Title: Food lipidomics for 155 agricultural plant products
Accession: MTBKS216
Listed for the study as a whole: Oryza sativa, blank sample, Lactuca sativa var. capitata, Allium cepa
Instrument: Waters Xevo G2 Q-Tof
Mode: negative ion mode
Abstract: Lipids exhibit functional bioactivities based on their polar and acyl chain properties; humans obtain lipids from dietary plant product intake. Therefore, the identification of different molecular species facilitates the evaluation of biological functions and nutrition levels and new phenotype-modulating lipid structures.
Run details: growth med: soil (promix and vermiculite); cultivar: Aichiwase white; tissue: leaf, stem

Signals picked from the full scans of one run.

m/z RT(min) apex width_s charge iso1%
863.692 7.78 2.1e2 2 - -
693.457 7.79 4.6e2 4 - -
951.514 7.79 2.2e2 6 - -
226.906 7.79 2.1e2 3 - -
752.715 7.79 6.4e2 6 - -
142.884 7.79 3.4e2 4 - -
1445.942 7.79 3.2e2 5 1 103
134.033 7.79 2.0e2 3 - -
976.817 7.80 5.9e2 5 - -
257.818 7.80 4.2e2 2 - -
641.511 7.80 2.0e2 4 - -
673.475 7.81 4.1e2 7 - -
139.006 7.82 5.9e2 3 - -
747.612 7.82 5.0e2 3 - -
148.052 7.82 3.0e2 4 - -
199.806 7.83 4.6e2 6 - -
696.473 7.84 4.6e2 8 - -
1447.980 7.84 3.5e2 4 1 80
951.501 7.84 3.1e2 6 1 72
769.445 7.84 2.1e2 6 - -
937.522 7.85 7.3e2 4 - -
697.609 7.85 3.3e2 4 - -
142.881 7.86 3.6e2 3 - -
871.620 7.87 2.8e2 5 - -
1003.853 7.88 2.4e2 2 - -
1445.940 7.90 3.4e2 2 - -
697.484 7.91 5.5e2 2 - -
221.844 7.91 4.3e2 6 - -
257.821 7.91 2.8e2 2 - -
159.980 7.91 2.7e2 3 - -
106.038 7.91 2.5e2 1 - -
670.453 7.91 2.9e2 4 - -
182.837 7.91 2.2e2 7 - -
201.956 7.93 5.4e2 2 - -
937.519 7.93 3.8e2 4 - -
1445.925 7.93 3.2e2 2 - -
101.933 7.93 2.5e2 7 - -
1447.937 7.93 3.7e2 2 - -
696.460 7.94 5.4e2 2 - -
144.881 7.94 4.3e2 4 - -
142.884 7.95 4.1e2 2 - -
691.664 7.95 2.0e2 2 - -
972.810 7.95 6.8e2 2 - -
127.049 7.95 3.4e2 1 - -
802.561 7.95 3.0e2 3 - -
989.774 7.95 2.8e2 1 - -
182.840 7.95 2.3e2 5 - -
1448.974 7.96 6.5e2 2 - -
871.616 7.96 2.7e2 3 - -
106.040 7.96 3.8e2 3 - -
221.840 7.96 3.2e2 2 - -
819.528 7.97 4.0e2 2 - -
842.596 7.97 2.3e2 4 - -
137.006 7.97 5.4e2 1 - -
961.754 7.97 3.3e2 1 - -
870.630 7.98 5.7e2 3 1 36
160.842 7.98 2.0e2 2 - -
748.608 7.98 3.8e2 4 - -
1446.954 7.98 2.1e2 2 - -
972.783 7.99 7.8e2 3 - -
257.822 7.99 3.3e2 2 - -
255.827 7.99 2.3e2 2 - -
130.040 7.99 2.2e2 2 - -
139.007 7.99 4.9e2 1 - -
1449.955 7.99 4.1e2 2 - -
961.778 7.99 3.4e2 2 - -
1447.967 8.00 4.3e2 2 - -
144.924 8.00 2.6e2 3 - -
871.616 8.00 2.4e2 3 - -
937.537 8.01 5.1e2 3 - -
144.883 8.01 4.6e2 5 - -
221.844 8.01 3.2e2 2 - -
749.611 8.01 2.1e2 2 - -
162.837 8.01 2.1e2 4 - -
187.941 8.01 4.0e2 2 - -
697.480 8.01 2.2e2 1 1 56
148.049 8.01 2.1e2 3 - -
1448.949 8.02 3.6e2 5 - -
669.458 8.02 6.1e2 2 - -
672.479 8.02 4.2e2 2 - -
320.713 8.02 3.4e2 6 - -
142.885 8.02 2.7e2 5 - -
870.634 8.03 3.7e2 2 - -
136.053 8.03 2.9e2 1 - -
748.625 8.03 2.6e2 3 - -
693.447 8.04 3.7e2 2 1 38
673.477 8.04 2.5e2 4 - -
102.932 8.04 6.8e2 2 - -
697.468 8.04 3.0e2 3 - -
485.279 8.04 3.9e2 2 - -
1449.954 8.04 3.1e2 1 - -
842.586 8.04 2.3e2 2 - -
162.895 8.04 2.1e2 1 - -
937.534 8.05 4.4e2 1 - -
123.056 8.05 3.2e2 2 - -
115.919 8.05 2.6e2 1 - -
136.047 8.06 5.0e2 2 - -
1447.975 8.06 2.9e2 2 - -
187.941 8.06 5.1e2 1 - -
120.056 8.06 2.0e2 4 - -
221.840 8.07 3.8e2 3 - -
201.956 8.07 2.9e2 3 - -
195.813 8.08 5.7e2 3 - -
144.885 8.08 3.7e2 2 - -
673.492 8.08 2.4e2 2 - -
870.620 8.09 5.2e2 4 - -
954.522 8.09 3.1e2 2 - -
320.708 8.09 4.2e2 2 - -
693.447 8.09 3.4e2 1 - -
691.435 8.09 2.1e2 1 - -
322.721 8.10 3.3e2 2 - -
137.010 8.10 2.4e2 2 - -
219.851 8.10 4.8e2 1 - -
255.824 8.10 2.6e2 5 - -
867.812 8.10 2.5e2 6 - -
106.040 8.11 3.2e2 2 - -
951.516 8.11 2.6e2 4 - -
127.052 8.11 3.8e2 1 - -
938.538 8.12 4.2e2 6 - -
221.840 8.12 3.3e2 2 - -
125.037 8.12 2.5e2 2 - -
1447.964 8.12 4.3e2 5 - -
670.445 8.12 3.2e2 3 - -
174.955 8.12 2.1e2 2 - -
320.715 8.13 4.0e2 4 - -
939.515 8.13 3.2e2 2 - -
809.697 8.13 7.0e2 8 - -
1003.845 8.13 5.2e2 2 - -
842.585 8.13 5.1e2 3 - -
134.036 8.13 3.3e2 2 - -
159.978 8.14 2.9e2 5 - -
697.480 8.14 7.0e2 2 - -
162.893 8.14 2.1e2 2 - -
142.880 8.15 2.6e2 2 - -
187.940 8.15 3.7e2 2 - -
255.825 8.15 3.4e2 2 - -
106.039 8.15 2.2e2 3 - -
144.879 8.16 4.9e2 2 - -
257.816 8.16 2.8e2 2 - -
134.031 8.17 4.0e2 1 - -
1448.954 8.17 2.7e2 3 - -
1004.844 8.17 2.3e2 3 - -
322.711 8.17 2.2e2 2 - -
322.717 8.18 4.5e2 6 - -
134.037 8.18 4.2e2 3 - -
142.883 8.18 3.1e2 3 - -
195.813 8.18 5.3e2 3 - -
219.846 8.18 5.3e2 6 - -
199.804 8.18 5.1e2 3 - -
221.844 8.18 2.9e2 3 - -
195.809 8.19 7.1e2 3 - -
255.821 8.19 2.7e2 2 - -
1003.839 8.19 2.4e2 3 - -
707.454 8.19 2.5e2 2 - -
123.056 8.20 4.9e2 2 - -
124.050 8.20 3.1e2 3 - -
696.474 8.21 5.3e2 3 - -
672.471 8.21 4.3e2 3 - -
691.441 8.21 3.3e2 1 - -
800.554 8.21 3.3e2 1 - -
938.535 8.21 2.7e2 5 - -
756.442 8.22 2.8e2 2 - -
1447.937 8.22 2.4e2 2 - -
802.563 8.22 2.3e2 2 - -
231.931 8.23 2.0e2 4 - -
101.932 8.23 4.5e2 2 - -
1449.957 8.23 2.8e2 2 - -
136.050 8.24 2.5e2 2 - -
162.065 8.24 2.1e2 2 - -
124.055 8.24 3.5e2 2 - -
320.720 8.25 3.4e2 6 - -
697.470 8.25 3.4e2 5 - -
672.461 8.26 5.9e2 4 - -
257.817 8.26 2.0e2 2 - -
669.454 8.26 5.3e2 2 - -
159.978 8.26 3.0e2 2 - -
1447.941 8.26 2.4e2 1 - -
123.060 8.27 3.0e2 3 - -
187.940 8.27 2.7e2 2 - -
182.837 8.27 2.5e2 1 - -
144.882 8.28 6.0e2 4 - -
842.591 8.28 4.7e2 3 - -
221.845 8.28 3.1e2 2 - -
828.565 8.28 2.4e2 2 - -
780.731 8.28 2.2e2 3 - -
871.636 8.28 2.2e2 2 - -
200.859 8.29 5.4e2 2 - -
793.437 8.29 2.2e2 3 - -
219.846 8.29 7.6e2 2 - -
142.881 8.29 2.9e2 5 - -
195.813 8.29 5.8e2 3 - -
951.505 8.29 2.3e2 2 - -
669.448 8.30 5.1e2 2 - -
320.714 8.30 4.0e2 2 - -
255.820 8.30 3.0e2 2 - -
106.044 8.30 4.1e2 2 - -
937.510 8.30 3.7e2 3 - -
322.718 8.30 3.4e2 4 - -
692.431 8.30 2.8e2 3 - -
697.477 8.31 4.9e2 3 - -
159.975 8.31 3.2e2 2 - -
142.884 8.32 4.5e2 3 - -
187.945 8.32 3.3e2 1 - -
106.040 8.32 2.7e2 2 - -
219.843 8.33 4.0e2 3 - -
318.722 8.33 2.1e2 2 - -
695.469 8.33 7.0e2 2 1 52
870.621 8.33 4.0e2 5 - -
714.498 8.33 2.6e2 2 - -
669.438 8.34 6.5e2 2 - -
670.464 8.34 2.4e2 3 - -
320.719 8.34 3.9e2 1 - -
143.955 8.34 2.2e2 2 - -
938.495 8.34 2.1e2 3 - -
670.446 8.35 3.6e2 3 - -
485.285 8.35 2.4e2 2 - -
121.042 8.35 2.4e2 2 - -
221.842 8.36 4.0e2 4 - -
195.809 8.36 5.9e2 4 - -
693.447 8.36 4.2e2 2 - -
144.884 8.37 4.2e2 2 - -
952.517 8.37 2.1e2 3 - -
947.787 8.37 4.8e2 2 - -
948.790 8.37 5.4e2 3 - -
938.535 8.38 4.2e2 3 - -
159.975 8.38 3.7e2 3 - -
320.710 8.38 2.9e2 3 - -
255.826 8.38 3.0e2 2 - -
123.055 8.38 2.7e2 4 - -
106.041 8.38 2.4e2 3 - -
101.933 8.39 3.4e2 2 - -
142.882 8.39 3.4e2 4 - -
134.897 8.39 2.4e2 2 - -
691.431 8.39 2.2e2 2 - -
1445.932 8.39 2.2e2 3 - -
219.848 8.41 4.0e2 2 - -
148.051 8.41 2.5e2 2 - -
1021.812 8.41 2.5e2 2 - -
199.805 8.42 4.5e2 3 - -
187.942 8.42 2.6e2 2 - -
669.446 8.42 6.1e2 3 - -
124.051 8.42 2.5e2 2 - -
146.965 8.42 2.3e2 3 - -
1448.978 8.42 2.6e2 1 - -
106.044 8.42 2.1e2 4 - -
144.879 8.43 5.5e2 6 - -
142.884 8.43 2.5e2 2 - -
937.532 8.43 3.5e2 2 - -
112.997 8.43 2.3e2 3 - -
1447.949 8.44 2.8e2 2 - -
199.813 8.44 2.5e2 3 - -
324.711 8.45 3.2e2 2 - -
802.550 8.45 2.7e2 3 - -
137.029 8.45 2.4e2 1 - -
769.408 8.45 2.1e2 1 - -
938.534 8.45 3.4e2 3 - -
322.718 8.46 5.1e2 3 - -
697.475 8.46 4.9e2 1 - -
142.881 8.46 3.4e2 6 - -
673.483 8.46 2.2e2 2 - -
199.808 8.47 3.8e2 3 - -
485.279 8.47 2.6e2 2 - -
669.452 8.47 6.9e2 3 - -
219.843 8.47 4.6e2 3 - -
699.487 8.47 3.0e2 2 - -
320.717 8.48 5.2e2 2 - -
696.463 8.48 3.9e2 6 - -
169.875 8.49 2.4e2 1 - -
696.475 8.49 4.3e2 3 - -
1447.962 8.49 3.1e2 2 - -
694.448 8.50 2.5e2 2 - -
896.845 8.50 7.2e2 4 - -
231.935 8.50 2.3e2 3 - -
124.051 8.51 3.6e2 2 - -
697.476 8.51 2.9e2 3 - -
195.811 8.52 4.1e2 1 - -
842.580 8.52 3.7e2 4 - -
199.803 8.52 3.7e2 4 - -
320.719 8.53 3.4e2 1 - -
871.610 8.53 2.6e2 2 - -
123.055 8.53 2.5e2 6 - -
221.843 8.53 4.8e2 4 - -
159.977 8.53 3.5e2 2 - -
125.037 8.53 2.1e2 2 - -
1447.946 8.54 3.4e2 2 - -
127.054 8.54 2.1e2 2 - -
219.846 8.54 5.7e2 5 - -
939.534 8.54 2.6e2 1 - -
122.037 8.55 2.7e2 2 - -
261.895 8.55 2.4e2 1 - -
134.035 8.56 2.2e2 2 - -
826.554 8.56 2.2e2 5 - -
842.591 8.56 2.2e2 4 - -
144.884 8.57 5.1e2 4 - -
123.058 8.58 5.4e2 2 - -
231.932 8.58 4.8e2 1 - -
951.521 8.59 2.8e2 2 - -
113.034 8.59 3.6e2 1 - -
101.933 8.59 3.1e2 2 - -
157.929 8.59 2.2e2 2 - -
693.455 8.59 3.5e2 3 - -
485.279 8.59 2.3e2 2 - -
201.954 8.59 2.2e2 1 - -
139.007 8.60 2.6e2 1 - -
257.818 8.60 2.5e2 2 - -
106.040 8.61 3.6e2 2 - -
112.040 8.61 2.8e2 2 - -
870.618 8.61 4.8e2 2 - -
938.526 8.61 3.0e2 2 - -
937.550 8.62 2.8e2 2 - -
261.892 8.62 2.2e2 2 - -
102.937 8.62 6.2e2 2 - -
672.463 8.62 5.8e2 9 1 24
216.904 8.62 3.0e2 2 - -
871.608 8.63 4.0e2 1 - -
322.711 8.64 3.1e2 4 - -
144.880 8.64 5.6e2 1 - -
199.806 8.64 3.5e2 10 - -
136.051 8.64 4.7e2 2 - -
224.901 8.64 2.1e2 2 - -
872.632 8.65 2.8e2 2 - -
255.816 8.65 2.6e2 2 - -
106.043 8.65 2.3e2 3 - -
673.466 8.66 3.2e2 1 - -
938.536 8.66 3.0e2 4 - -
124.051 8.66 2.5e2 3 - -
195.812 8.67 6.3e2 4 - -
146.882 8.67 2.6e2 2 - -
693.446 8.67 6.8e2 1 - -
219.849 8.67 4.1e2 2 - -
226.899 8.67 2.4e2 1 - -
870.628 8.68 3.6e2 3 - -
187.940 8.68 2.4e2 5 - -
182.841 8.68 3.1e2 3 - -
669.448 8.69 8.5e2 4 - -
169.878 8.69 2.7e2 2 - -
160.841 8.69 2.2e2 2 - -
893.833 8.69 3.7e2 1 - -
696.468 8.70 5.9e2 3 - -
691.414 8.70 2.1e2 1 - -
933.786 8.71 2.5e2 3 - -
697.484 8.71 4.4e2 3 1 51
672.464 8.71 4.3e2 3 - -
937.525 8.71 2.8e2 2 - -
221.844 8.72 5.0e2 3 - -
937.537 8.72 5.7e2 2 1 57
320.715 8.72 2.8e2 2 - -
182.838 8.72 2.1e2 2 - -
197.808 8.72 8.0e2 6 - -
693.448 8.72 4.3e2 3 - -
219.845 8.72 4.1e2 2 - -
1045.872 8.72 2.4e2 2 1 56
893.833 8.73 8.4e2 6 - -
932.780 8.73 4.7e2 3 - -
951.513 8.73 3.3e2 2 - -
673.470 8.73 2.2e2 2 - -
1447.965 8.73 2.2e2 2 - -
947.784 8.74 8.0e2 3 - -
322.716 8.74 2.7e2 7 - -
320.718 8.74 4.2e2 3 - -
870.635 8.74 3.5e2 2 - -
842.592 8.75 2.5e2 1 - -
255.820 8.75 2.3e2 3 - -
843.590 8.75 2.5e2 3 - -
691.432 8.75 2.4e2 2 - -
617.624 8.75 2.7e2 4 - -
895.835 8.75 2.5e2 2 - -
952.517 8.76 3.3e2 5 - -
144.879 8.77 5.7e2 2 - -
978.811 8.77 4.0e2 1 - -
939.524 8.77 3.2e2 3 - -
894.834 8.77 6.8e2 4 - -
975.812 8.77 4.6e2 4 1 78
127.048 8.77 2.1e2 3 - -
672.476 8.78 4.7e2 1 - -
101.932 8.79 3.8e2 2 - -
322.709 8.79 2.8e2 4 - -
938.535 8.79 3.6e2 3 - -
672.470 8.80 4.9e2 4 - -
216.903 8.80 2.3e2 2 - -
195.810 8.81 4.8e2 6 - -
947.771 8.81 5.4e2 3 - -
107.024 8.81 3.0e2 1 - -
870.601 8.82 3.6e2 2 - -
871.630 8.82 2.2e2 2 - -
669.448 8.83 6.4e2 3 - -
127.050 8.83 3.9e2 2 - -
221.840 8.83 3.6e2 2 - -
106.039 8.83 2.8e2 6 - -
322.717 8.83 5.6e2 2 - -
142.883 8.83 5.2e2 5 - -
673.475 8.83 2.5e2 3 - -
673.462 8.84 2.7e2 2 - -
485.280 8.84 2.5e2 2 - -
255.822 8.84 2.4e2 2 - -
221.845 8.85 3.4e2 4 - -
130.042 8.85 2.7e2 3 - -
199.809 8.85 2.5e2 2 - -
182.833 8.85 3.2e2 3 - -
219.847 8.87 5.2e2 7 - -
